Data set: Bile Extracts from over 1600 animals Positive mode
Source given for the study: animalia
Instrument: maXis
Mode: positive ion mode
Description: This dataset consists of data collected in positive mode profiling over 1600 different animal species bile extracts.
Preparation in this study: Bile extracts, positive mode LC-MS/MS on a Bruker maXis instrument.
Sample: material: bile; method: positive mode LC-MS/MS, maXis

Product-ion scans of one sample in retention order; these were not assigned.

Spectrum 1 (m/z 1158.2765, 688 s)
1153.1149 44
1153.2804 454
1154.2805 988
1155.2784 999
1156.2776 642
1158.2799 111

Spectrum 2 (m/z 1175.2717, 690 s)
136.9980 70
211.0186 94
225.0414 59
285.0384 181
286.0356 66
359.0349 105
429.0768 64
467.1051 419
468.1015 157
469.1019 145
541.1192 999
542.1225 701
543.1172 429
544.0859 93
544.1215 97
581.1131 102
615.1406 369
616.1483 167
617.1448 155
618.1447 136
639.0776 60
655.1273 196
656.1205 154
657.1335 178
658.1332 79
689.1617 99
690.1523 67
729.1550 65

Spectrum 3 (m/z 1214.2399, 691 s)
211.0172 77
285.0367 110
355.0540 50
359.0322 49
359.0624 76
431.0722 43
467.0501 63
467.1035 252
468.0612 52
468.1098 49
541.1190 999
542.0913 89
542.1407 94
581.0740 64
615.1371 382
655.1267 339
656.1243 77
689.1545 99
729.1599 104
730.1461 107
1151.1313 49
1151.2882 634
1152.2802 217
1154.2949 46
1173.2769 82
1211.2612 435
1212.2792 301
1214.2485 594

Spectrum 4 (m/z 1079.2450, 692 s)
158.9623 54
167.0603 55
168.0522 64
226.9054 50
226.9541 277
239.0839 59
294.9408 109
367.1426 53
549.0317 51
991.1249 57
1076.2726 97
1077.2169 205
1077.2665 240
1079.2471 999

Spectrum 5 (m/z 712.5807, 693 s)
437.1947 33
438.2074 36
643.5668 33
644.4924 118
644.5936 999
645.4677 45
645.5915 482
646.5855 184
709.1320 54

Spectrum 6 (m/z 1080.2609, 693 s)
158.9603 87
223.0347 45
226.9540 366
239.0970 111
362.9259 76
418.9216 57
557.9907 45
989.2152 53
1077.1869 73
1077.2736 177
1078.1409 63
1078.2733 308
1080.2524 999

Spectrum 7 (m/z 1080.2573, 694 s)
158.9721 128
226.9297 247
226.9527 776
227.9464 143
294.9423 105
430.9118 98
808.4570 123
991.1979 137
1076.2550 96
1077.0627 100
1077.2745 612
1078.1613 290
1078.2356 500
1078.2914 718
1080.2490 999

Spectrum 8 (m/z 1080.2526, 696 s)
158.9998 67
167.0531 142
214.9928 72
226.9507 489
314.0060 59
325.9583 60
362.9297 66
491.1856 62
564.9632 58
809.4786 66
1033.6191 62
1077.1125 91
1077.2589 752
1078.2715 699
1080.2402 999

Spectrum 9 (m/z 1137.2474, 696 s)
149.0381 119
240.0876 184
285.0489 160
714.0605 124
790.9175 126
864.6594 248
1135.2385 164
1137.2430 999

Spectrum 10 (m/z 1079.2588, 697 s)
158.9653 56
167.0512 125
226.9486 277
239.0917 78
241.1032 43
294.9405 76
299.0700 68
362.9084 56
559.1440 69
808.4940 66
1075.1975 60
1075.3179 50
1077.1040 95
1077.2786 537
1079.2611 999

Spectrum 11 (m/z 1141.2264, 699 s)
226.9435 34
355.0684 57
359.0342 27
1137.1191 34
1137.2157 80
1138.1118 43
1138.2219 147
1139.0635 124
1139.2209 872
1139.3843 29
1141.2278 999

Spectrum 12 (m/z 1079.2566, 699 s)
226.9560 184
239.0904 116
296.0937 33
357.0593 69
431.0690 30
494.1165 32
1076.3759 33
1077.2340 240
1077.2802 401
1079.2654 999

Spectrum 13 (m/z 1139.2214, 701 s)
226.9518 30
239.0958 22
355.0690 21
359.0168 17
395.0155 15
415.0461 15
596.8802 13
710.9341 13
744.9747 16
833.0513 15
907.0690 21
1136.3379 14
1137.1024 22
1137.2126 135
1139.2179 999

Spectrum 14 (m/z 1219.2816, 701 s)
226.9473 143
467.0996 356
468.0696 152
541.1227 999
542.1070 438
543.0624 118
543.1196 304
544.1213 215
615.1394 402
616.1422 210
617.1421 127
655.1248 240
656.1238 165
657.1411 191
691.1483 138
1151.2064 154
1151.2913 388
1152.2863 521
1153.2150 161
1153.2981 342
1154.2253 158
1154.2863 227
1214.2820 118
1215.2423 164
1215.2842 172
1216.1965 166
1216.2397 190
1217.2266 203

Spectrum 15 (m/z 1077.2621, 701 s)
167.0552 216
224.0207 88
225.0339 119
226.0433 130
226.9565 478
239.0251 128
239.0915 428
281.0533 103
294.9288 114
296.0864 96
299.0674 94
300.0145 93
355.0608 124
371.0823 117
373.0614 102
417.0241 119
418.9859 106
430.8999 137
474.9793 106
490.0534 88
670.9793 106
683.8954 106
711.1171 97
1074.2399 119
1075.1046 102
1075.3116 105
1077.2762 999

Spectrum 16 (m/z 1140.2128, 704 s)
226.9503 72
240.0896 46
294.9199 50
355.0219 42
355.0550 54
800.9291 36
852.6952 39
1052.1897 46
1126.7880 39
1137.1376 86
1137.1942 171
1137.2576 135
1138.1272 80
1138.2318 268
1140.2142 999

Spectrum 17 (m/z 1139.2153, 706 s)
226.9478 309
243.9397 270
362.9062 411
422.9303 274
430.9052 267
535.7976 282
670.9709 298
1137.1356 411
1137.1971 956
1137.2501 999

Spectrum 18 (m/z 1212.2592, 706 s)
355.0418 87
356.0744 93
358.0595 107
362.9303 152
431.0798 98
504.0463 92
541.1230 91
549.0614 92
564.9017 88
1212.2450 999

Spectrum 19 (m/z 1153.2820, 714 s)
135.0217 63
135.0550 55
158.9600 55
200.9480 54
226.9624 83
239.0909 79
241.1001 55
270.9699 65
355.0659 61
362.9393 61
371.0806 126
474.9529 65
580.1076 55
810.5679 54
1150.9850 65
1151.1387 88
1151.2075 426
1151.2751 917
1153.2810 999

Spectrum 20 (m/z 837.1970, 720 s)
167.0561 70
168.0551 25
221.0766 23
225.0428 57
226.0455 29
226.9505 203
239.0910 106
240.0955 40
241.0925 43
285.0092 27
294.9349 45
299.0607 151
300.0616 74
301.0587 77
302.0518 24
355.0672 124
356.0702 73
357.0613 100
358.0630 26
359.0083 34
359.0301 40
360.0274 40
361.0291 24
362.9263 44
374.0825 20
416.0427 31
417.0360 30
837.1973 999

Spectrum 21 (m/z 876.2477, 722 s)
149.0469 148
167.0535 221
225.0387 181
226.0383 113
226.9548 152
239.0940 691
240.0883 104
241.0992 120
281.0492 127
285.0059 238
299.0651 827
300.0638 267
301.0569 219
344.9844 120
355.0098 208
355.0689 999
356.0687 479
357.0363 152
357.0663 280
358.9834 104
359.0275 194
373.0840 100
375.0747 108
415.0442 122
416.0390 105
418.9781 195
429.0774 167
808.4930 146

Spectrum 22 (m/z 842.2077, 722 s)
158.9656 35
226.9520 244
294.9374 40
362.9218 99
430.9196 34
838.2093 415
838.9786 35
839.1955 999
840.2027 650

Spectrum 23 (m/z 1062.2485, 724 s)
158.9589 169
218.9200 78
226.9535 434
243.9468 95
355.0723 87
356.0366 106
357.0781 87
359.0282 147
430.9201 132
431.0901 87
447.1248 80
662.9256 75
724.9368 74
925.4672 76
1062.2386 999

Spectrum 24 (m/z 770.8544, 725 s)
158.9651 127
226.9515 999
227.9533 41
270.9760 34
294.9494 72
362.9276 115
430.9097 31

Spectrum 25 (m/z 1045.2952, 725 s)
158.9629 79
167.0520 136
226.9514 511
239.0949 59
285.0067 65
294.9421 60
299.0640 157
300.0576 74
302.0475 62
341.0120 58
355.0681 253
356.0668 210
357.0073 68
357.0670 74
359.0215 102
361.0263 102
362.9178 173
371.1027 105
373.0563 60
374.0835 82
429.0669 66
430.9109 376
431.0608 67
431.0874 86
447.1055 73
498.9189 83
566.8879 166
1045.2980 999

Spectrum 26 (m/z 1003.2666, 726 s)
135.0049 38
158.9303 37
158.9684 61
167.0583 42
224.9958 40
226.9501 351
341.0188 38
355.0779 36
356.0746 64
359.0274 47
360.0351 47
362.9035 47
373.1025 59
472.8891 47
498.8913 51
528.8356 39
633.1254 38
865.6766 38
1001.2689 999
1003.2770 914

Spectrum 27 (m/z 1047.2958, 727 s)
226.9499 89
294.9370 36
299.0683 36
355.0691 34
358.0469 37
362.9262 56
430.8977 35
430.9216 34
1045.0488 31
1045.1029 59
1045.2957 999
1047.2920 915

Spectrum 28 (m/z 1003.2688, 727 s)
158.9652 88
200.9561 43
226.9510 219
243.9414 46
265.9734 34
270.9558 44
270.9853 37
294.9394 52
299.0466 30
362.9271 55
374.0955 48
415.0287 33
430.9172 50
808.5112 43
1001.0101 39
1001.1276 163
1001.2598 999
1003.2651 760

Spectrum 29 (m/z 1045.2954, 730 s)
158.9642 28
200.9532 21
225.0582 12
226.9078 15
226.9521 162
243.9572 23
270.9827 13
294.9396 41
299.0667 21
336.9322 24
352.8923 11
355.0167 11
355.0554 37
357.0674 12
359.0316 23
362.0290 12
362.8357 11
362.9317 47
369.8868 11
373.0615 14
430.9129 62
488.8716 10
498.8968 20
505.8403 12
634.8755 17
702.8557 11
809.4286 11
1045.2972 999

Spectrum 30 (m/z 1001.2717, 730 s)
158.9608 72
200.9500 37
218.9224 30
226.9195 52
226.9509 299
243.9457 36
270.9623 33
320.8706 39
336.9248 33
352.8977 40
354.8986 33
362.9297 56
385.8943 40
421.8946 28
430.9099 59
447.9001 31
453.8434 32
454.8641 48
456.8462 73
474.9735 30
498.8972 36
524.8141 42
530.8543 29
560.2455 54
760.8315 29
796.4493 36
998.6449 29
1001.2733 999
